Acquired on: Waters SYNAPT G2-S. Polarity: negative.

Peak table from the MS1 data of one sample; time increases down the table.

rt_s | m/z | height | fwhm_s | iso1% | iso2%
676 | 942.604 | 4.1e2 | 37 | - | -
676 | 537.376 | 3.8e2 | 9 | - | -
677 | 759.516 | 1.4e3 | 23 | - | -
677 | 897.565 | 1.4e3 | 38 | 65 | -
677 | 719.543 | 1.3e3 | 13 | - | -
677 | 474.362 | 1.2e3 | 21 | - | -
677 | 924.557 | 1.1e3 | 55 | - | -
677 | 677.432 | 1.0e3 | 45 | - | -
677 | 744.407 | 9.3e2 | 19 | 52 | -
677 | 864.541 | 8.3e2 | 14 | - | -
677 | 731.483 | 7.9e2 | 43 | - | -
677 | 805.515 | 7.5e2 | 11 | - | -
677 | 779.514 | 7.1e2 | 23 | - | -
677 | 867.562 | 7.0e2 | 25 | - | -
677 | 848.552 | 6.4e2 | 15 | - | -
677 | 812.434 | 5.2e2 | 12 | - | -
677 | 901.496 | 4.3e2 | 4 | - | -
677 | 678.524 | 3.6e2 | 36 | - | -
678 | 938.574 | 1.2e3 | 30 | - | -
678 | 699.495 | 1.2e3 | 41 | 56 | -
678 | 832.533 | 1.0e3 | 12 | - | -
678 | 758.532 | 1.0e3 | 51 | - | -
678 | 733.533 | 1.0e3 | 17 | - | -
678 | 677.477 | 7.5e2 | 25 | - | -
678 | 752.522 | 6.9e2 | 22 | - | -
678 | 881.605 | 5.3e2 | 17 | - | -
678 | 880.472 | 5.1e2 | 7 | - | -
678 | 689.493 | 4.2e2 | 19 | - | -
678 | 842.552 | 3.7e2 | 29 | - | -
679 | 706.509 | 1.3e3 | 57 | - | -
679 | 781.555 | 1.2e3 | 30 | - | -
679 | 785.529 | 7.5e2 | 15 | - | -
679 | 822.560 | 7.4e2 | 28 | - | -
679 | 733.493 | 7.2e2 | 6 | - | -
679 | 771.572 | 6.5e2 | 18 | - | -
679 | 598.450 | 6.2e2 | 35 | - | -
679 | 865.556 | 5.6e2 | 7 | - | -
679 | 411.385 | 5.5e2 | 20 | - | -
679 | 660.386 | 5.2e2 | 5 | - | -
679 | 782.489 | 4.2e2 | 36 | - | -
679 | 321.209 | 3.3e2 | 5 | - | -
680 | 719.462 | 1.3e3 | 23 | 51 | -
680 | 777.531 | 9.9e2 | 20 | - | -
680 | 853.573 | 9.1e2 | 85 | - | -
680 | 862.506 | 8.7e2 | 26 | - | -
680 | 828.494 | 8.0e2 | 21 | - | -
680 | 892.637 | 7.1e2 | 10 | - | -
680 | 931.609 | 7.0e2 | 42 | - | -
680 | 564.401 | 6.3e2 | 31 | - | -
680 | 824.434 | 5.7e2 | 7 | - | -
680 | 805.497 | 5.6e2 | 14 | - | -
680 | 844.566 | 4.8e2 | 15 | - | -
680 | 698.555 | 4.5e2 | 8 | - | -
681 | 719.522 | 1.6e3 | 18 | - | -
681 | 536.371 | 9.6e2 | 14 | - | -
681 | 939.578 | 6.3e2 | 22 | - | -
681 | 845.492 | 6.1e2 | 7 | - | -
681 | 818.453 | 4.5e2 | 12 | - | -
681 | 564.331 | 4.4e2 | 9 | - | -
683 | 831.592 | 1.4e3 | 7 | - | -
683 | 505.498 | 1.1e3 | 29 | - | -
683 | 880.601 | 9.4e2 | 17 | - | -
683 | 688.382 | 7.7e2 | 23 | - | -
683 | 797.522 | 7.6e2 | 23 | - | -
683 | 870.467 | 6.4e2 | 21 | - | -
683 | 570.509 | 5.6e2 | 11 | - | -
683 | 663.451 | 5.5e2 | 22 | - | -
683 | 854.518 | 5.4e2 | 10 | - | -
683 | 562.386 | 5.1e2 | 12 | - | -
683 | 808.542 | 4.8e2 | 14 | - | -
683 | 782.561 | 4.7e2 | 16 | - | -
683 | 847.568 | 4.7e2 | 10 | - | -
683 | 696.467 | 4.3e2 | 29 | - | -
683 | 679.445 | 4.2e2 | 12 | - | -
683 | 806.484 | 4.2e2 | 16 | - | -
683 | 328.235 | 3.6e2 | 8 | - | -
684 | 821.523 | 1.7e3 | 9 | 35 | -
684 | 690.508 | 1.2e3 | 44 | - | -
684 | 673.481 | 8.0e2 | 40 | - | -
684 | 830.511 | 7.1e2 | 23 | - | -
684 | 929.586 | 6.5e2 | 14 | - | -
684 | 897.556 | 6.0e2 | 22 | - | -
684 | 896.547 | 5.9e2 | 17 | - | -
684 | 823.552 | 5.6e2 | 10 | - | -
684 | 752.514 | 4.8e2 | 24 | - | -
684 | 729.509 | 4.6e2 | 8 | - | -
685 | 778.510 | 1.6e3 | 30 | - | -
685 | 770.552 | 1.3e3 | 8 | - | -
685 | 820.534 | 1.1e3 | 8 | 79 | -
685 | 793.523 | 9.7e2 | 12 | - | -
685 | 814.517 | 5.6e2 | 20 | - | -
685 | 464.313 | 5.0e2 | 4 | - | -
685 | 720.533 | 4.7e2 | 13 | - | -
685 | 253.217 | 4.2e2 | 6 | - | -
685 | 891.629 | 3.7e2 | 4 | - | -
685 | 337.204 | 3.6e2 | 7 | - | -
686 | 397.368 | 1.7e3 | 16 | 32 | -
686 | 898.570 | 6.4e2 | 25 | - | -
686 | 820.578 | 5.9e2 | 8 | - | -
686 | 398.369 | 3.6e2 | 10 | - | -
